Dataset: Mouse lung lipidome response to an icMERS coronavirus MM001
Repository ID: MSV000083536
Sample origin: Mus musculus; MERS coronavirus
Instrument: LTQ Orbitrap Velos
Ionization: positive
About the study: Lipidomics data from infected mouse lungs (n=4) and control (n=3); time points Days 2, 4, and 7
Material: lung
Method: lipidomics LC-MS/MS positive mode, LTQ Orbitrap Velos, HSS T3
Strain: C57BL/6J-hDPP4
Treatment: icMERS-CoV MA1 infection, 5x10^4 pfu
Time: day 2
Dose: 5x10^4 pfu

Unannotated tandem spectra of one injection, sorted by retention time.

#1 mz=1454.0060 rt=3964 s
577.7366 | 134 / 801.8096 | 160 / 846.7780 | 141 / 850.7100 | 244 / 851.9657 | 177 / 852.7766 | 180 / 875.6691 | 307 / 877.6588 | 580 / 878.8131 | 142 / 879.5754 | 220 / 1017.8716 | 151 / 1336.4448 | 131 / 1395.2096 | 131 / 1408.4187 | 166 / 1422.7463 | 177 / 1435.2766 | 127 / 1436.3661 | 999 / 1437.4106 | 239

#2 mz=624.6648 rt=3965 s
267.3289 | 99 / 268.3040 | 109 / 300.3665 | 999 / 324.3851 | 194 / 325.4052 | 75 / 606.7492 | 753 / 607.6761 | 286

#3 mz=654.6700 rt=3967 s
95.0856 | 23 / 266.2841 | 81 / 267.2878 | 108 / 268.2907 | 36 / 284.2947 | 147 / 285.2982 | 206 / 286.3015 | 74 / 302.3055 | 26 / 303.3085 | 41 / 368.3892 | 39 / 369.3920 | 90 / 370.3957 | 59 / 618.6446 | 67 / 636.6559 | 999

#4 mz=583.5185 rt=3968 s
95.0857 | 769 / 97.1015 | 540 / 109.1011 | 999 / 111.1170 | 512 / 123.1173 | 682 / 145.1009 | 493 / 149.1338 | 528 / 191.1794 | 539 / 267.2133 | 512 / 279.2662 | 471 / 285.2206 | 704 / 491.2481 | 477

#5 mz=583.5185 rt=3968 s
149.1618 | 72 / 267.2646 | 99 / 269.2546 | 116 / 283.2931 | 137 / 285.3133 | 100 / 299.2958 | 218 / 317.3397 | 63 / 453.4615 | 70 / 471.5265 | 68 / 519.8452 | 75 / 525.4567 | 149 / 547.6638 | 125 / 548.6255 | 82 / 551.6361 | 74 / 564.9939 | 169 / 565.6611 | 859 / 566.6640 | 999 / 567.6997 | 73

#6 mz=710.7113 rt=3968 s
411.4422 | 345 / 437.4708 | 794 / 439.4596 | 425 / 465.4861 | 450 / 467.4843 | 56 / 493.5538 | 76 / 521.5807 | 261 / 549.5892 | 999 / 577.6597 | 213 / 652.7915 | 36 / 692.8822 | 32 / 693.7299 | 191

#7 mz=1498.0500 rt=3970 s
601.6564 | 435 / 607.3639 | 216 / 614.6178 | 200 / 790.8214 | 256 / 873.6924 | 405 / 875.7471 | 311 / 877.3077 | 510 / 879.6808 | 712 / 885.0529 | 254 / 897.5312 | 999 / 898.8162 | 758 / 899.7544 | 904 / 921.5945 | 268 / 1097.0507 | 201 / 1110.9648 | 216 / 1172.0270 | 267 / 1479.7731 | 914 / 1480.5599 | 633

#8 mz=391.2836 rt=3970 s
113.0861 | 353 / 149.0011 | 913 / 167.0082 | 195 / 260.9962 | 206 / 279.1462 | 999

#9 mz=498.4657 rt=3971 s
497.7504 | 155 / 498.5962 | 999

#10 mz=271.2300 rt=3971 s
93.1185 | 148 / 110.1401 | 119 / 159.1978 | 173 / 163.2106 | 139 / 174.1896 | 234 / 176.1594 | 318 / 177.1767 | 192 / 179.1917 | 205 / 188.1948 | 144 / 189.1858 | 232 / 190.2177 | 222 / 200.1523 | 331 / 201.2039 | 355 / 214.1826 | 499 / 215.2373 | 999 / 228.2343 | 141 / 229.2222 | 345 / 243.3002 | 132

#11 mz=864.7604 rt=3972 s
184.0081 | 163 / 549.5312 | 332 / 563.5477 | 532 / 564.6274 | 168 / 565.5947 | 452 / 567.7020 | 152 / 577.6301 | 192 / 589.5516 | 183 / 590.5784 | 354 / 591.5915 | 999 / 592.6080 | 185 / 593.5514 | 335 / 619.5725 | 359 / 723.8673 | 184 / 805.7515 | 617 / 829.8196 | 333 / 846.8806 | 661 / 847.8423 | 816

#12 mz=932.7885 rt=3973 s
604.6545 | 126 / 605.6441 | 130 / 606.7496 | 241 / 614.6842 | 52 / 615.5405 | 99 / 616.6404 | 161 / 631.6234 | 401 / 632.6187 | 776 / 633.6594 | 332 / 634.6056 | 710 / 635.3582 | 42 / 660.7229 | 57 / 880.8802 | 216 / 882.8812 | 222 / 898.9426 | 999 / 915.2256 | 62 / 916.0154 | 320 / 916.8978 | 748

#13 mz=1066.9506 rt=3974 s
440.3981 | 333 / 442.4516 | 246 / 456.3994 | 254 / 459.3970 | 161 / 460.3351 | 149 / 484.3649 | 929 / 613.5465 | 260 / 659.7328 | 190 / 678.7923 | 214 / 682.7692 | 231 / 706.8044 | 180 / 895.9459 | 208 / 1007.0011 | 248 / 1008.9644 | 173 / 1035.0326 | 131 / 1048.1606 | 154 / 1049.1537 | 999 / 1049.9476 | 429

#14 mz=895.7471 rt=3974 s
184.0488 | 188 / 599.6221 | 58 / 600.7079 | 56 / 601.6641 | 217 / 602.6356 | 477 / 604.7519 | 31 / 611.8452 | 31 / 613.6185 | 512 / 614.6314 | 999 / 615.5968 | 295 / 616.6023 | 559 / 639.6547 | 37 / 640.5991 | 87 / 711.7563 | 437 / 782.7057 | 32 / 878.0359 | 45 / 878.8737 | 465 / 879.8657 | 79

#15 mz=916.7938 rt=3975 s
589.6802 | 251 / 603.6332 | 160 / 615.7037 | 157 / 616.6613 | 154 / 617.6543 | 258 / 619.6182 | 177 / 629.6083 | 152 / 631.6296 | 181 / 632.7200 | 272 / 635.5923 | 229 / 637.7090 | 160 / 733.8815 | 242 / 857.8397 | 986 / 871.9343 | 212 / 882.0250 | 999 / 898.2260 | 174 / 898.9523 | 772 / 899.9092 | 680

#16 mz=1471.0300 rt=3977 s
504.2920 | 106 / 599.6312 | 124 / 726.1427 | 157 / 783.7009 | 117 / 820.8486 | 154 / 846.6805 | 230 / 866.8529 | 202 / 896.7397 | 291 / 946.2378 | 207 / 1159.1283 | 140 / 1185.8644 | 179 / 1205.8617 | 219 / 1318.6841 | 175 / 1376.4937 | 120 / 1383.3538 | 115 / 1439.3185 | 259 / 1453.1956 | 999 / 1454.7192 | 340

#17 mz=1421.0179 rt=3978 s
385.2998 | 282 / 597.8561 | 269 / 768.8964 | 595 / 794.7148 | 276 / 795.6969 | 348 / 811.8848 | 567 / 816.6176 | 362 / 822.6298 | 272 / 838.8510 | 539 / 844.8846 | 279 / 847.0977 | 291 / 895.9133 | 347 / 1328.7479 | 360 / 1341.5303 | 301 / 1360.5793 | 322 / 1389.5013 | 485 / 1402.6346 | 816 / 1403.5894 | 999

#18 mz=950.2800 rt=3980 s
493.5032 | 172 / 603.5422 | 164 / 605.7590 | 329 / 606.7601 | 140 / 617.7281 | 228 / 665.7318 | 156 / 668.8188 | 159 / 675.8638 | 156 / 818.9955 | 477 / 891.9143 | 139 / 899.9801 | 142 / 914.1493 | 195 / 915.0173 | 644 / 915.8369 | 167 / 917.9856 | 239 / 918.9388 | 266 / 931.9752 | 943 / 932.9624 | 999

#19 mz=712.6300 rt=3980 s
411.4426 | 144 / 412.4271 | 313 / 413.4304 | 229 / 437.4651 | 215 / 438.4587 | 603 / 439.4514 | 527 / 577.6635 | 89 / 578.6908 | 393 / 579.6447 | 999 / 656.6459 | 34 / 694.7255 | 46 / 695.7188 | 219

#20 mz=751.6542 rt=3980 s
364.4357 | 201 / 365.4520 | 163 / 388.3973 | 92 / 390.4815 | 223 / 391.4333 | 131 / 610.7919 | 133 / 611.7977 | 42 / 612.7089 | 38 / 627.7257 | 66 / 639.7920 | 63 / 653.6533 | 111 / 691.9738 | 50 / 693.7874 | 43 / 695.7336 | 999 / 709.0818 | 39 / 716.9430 | 64 / 733.7312 | 298 / 734.7694 | 106

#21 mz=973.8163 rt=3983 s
605.8074 | 205 / 606.7415 | 227 / 632.7266 | 88 / 656.7298 | 100 / 672.6283 | 111 / 673.7361 | 106 / 674.7693 | 209 / 717.8892 | 72 / 745.7079 | 113 / 913.1906 | 136 / 921.0195 | 135 / 938.1589 | 239 / 938.9078 | 310 / 942.0515 | 71 / 955.1100 | 334 / 955.9990 | 999 / 956.9235 | 942 / 957.7716 | 71

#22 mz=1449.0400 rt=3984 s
573.8795 | 211 / 599.6242 | 241 / 838.8455 | 191 / 848.7526 | 403 / 849.6736 | 296 / 850.7344 | 226 / 853.6576 | 360 / 854.7085 | 185 / 871.8358 | 352 / 872.6772 | 294 / 873.7277 | 429 / 874.7188 | 375 / 875.8019 | 226 / 1190.4716 | 168 / 1389.1592 | 171 / 1417.0787 | 237 / 1431.1891 | 999 / 1432.0757 | 229

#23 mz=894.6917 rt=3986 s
184.0239 | 779 / 524.6584 | 999 / 525.6909 | 387 / 551.6304 | 69 / 589.6505 | 114 / 613.7184 | 48 / 638.6903 | 67 / 709.7208 | 128 / 721.7485 | 49 / 753.8407 | 174 / 762.8013 | 37 / 834.8627 | 45 / 835.8092 | 77 / 845.9280 | 106 / 859.9376 | 59 / 875.8892 | 37 / 876.8461 | 110 / 877.8347 | 45

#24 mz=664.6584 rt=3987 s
311.3493 | 56 / 548.7413 | 40 / 552.5266 | 53 / 553.5073 | 93 / 605.5363 | 44 / 606.9657 | 29 / 608.5382 | 177 / 609.4938 | 929 / 629.8616 | 29 / 630.6628 | 91 / 646.8791 | 33 / 647.7340 | 999 / 648.6521 | 192

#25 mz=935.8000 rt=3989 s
493.4568 | 203 / 494.4892 | 218 / 533.5068 | 136 / 534.4912 | 165 / 605.6094 | 156 / 606.6570 | 327 / 615.6495 | 122 / 616.6072 | 261 / 618.6810 | 116 / 632.7184 | 83 / 633.6267 | 145 / 634.6804 | 238 / 635.6209 | 158 / 636.6142 | 128 / 882.8799 | 234 / 900.8811 | 999 / 918.1028 | 168 / 918.9739 | 234

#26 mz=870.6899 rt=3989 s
184.0228 | 999 / 185.0733 | 143 / 575.5573 | 74 / 577.7527 | 36 / 578.6505 | 36 / 579.7181 | 33 / 587.5951 | 30 / 588.6792 | 48 / 589.5584 | 322 / 591.7463 | 33 / 609.6824 | 29 / 614.6201 | 77 / 615.6608 | 487 / 617.6239 | 93 / 686.8237 | 68 / 812.0959 | 26 / 853.8417 | 210 / 854.7539 | 27

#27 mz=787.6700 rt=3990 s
184.0605 | 999 / 184.9214 | 76 / 392.3972 | 40 / 393.4040 | 45 / 576.6715 | 24 / 646.7421 | 22 / 768.9347 | 34 / 769.9163 | 265 / 770.7959 | 64

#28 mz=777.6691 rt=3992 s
184.0718 | 999 / 185.0778 | 204 / 385.3938 | 123 / 386.4326 | 182 / 388.4432 | 42 / 390.4241 | 61 / 391.4411 | 99 / 392.3727 | 590 / 393.4012 | 410 / 636.6638 | 202 / 653.8529 | 106 / 654.7975 | 248 / 717.7715 | 67 / 719.9041 | 58 / 743.0615 | 65 / 759.1893 | 85 / 759.8385 | 405 / 760.8372 | 144

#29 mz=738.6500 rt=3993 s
437.4301 | 438 / 438.4470 | 952 / 439.4193 | 944 / 440.4200 | 256 / 441.4184 | 188 / 463.4765 | 79 / 464.4378 | 267 / 465.4568 | 278 / 575.6843 | 32 / 576.6121 | 176 / 577.6188 | 462 / 603.6479 | 69 / 604.6512 | 318 / 605.6172 | 999 / 606.3657 | 41 / 703.6731 | 48 / 720.7953 | 67 / 721.7172 | 537

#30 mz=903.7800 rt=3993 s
275.2469 | 100 / 551.8175 | 111 / 552.7327 | 136 / 577.6712 | 218 / 578.7249 | 391 / 602.6364 | 181 / 603.6244 | 219 / 604.6896 | 478 / 619.6565 | 99 / 629.7690 | 186 / 630.6219 | 262 / 770.1398 | 100 / 844.7682 | 113 / 868.9584 | 622 / 871.8778 | 112 / 873.2823 | 131 / 885.8690 | 440 / 886.9336 | 999
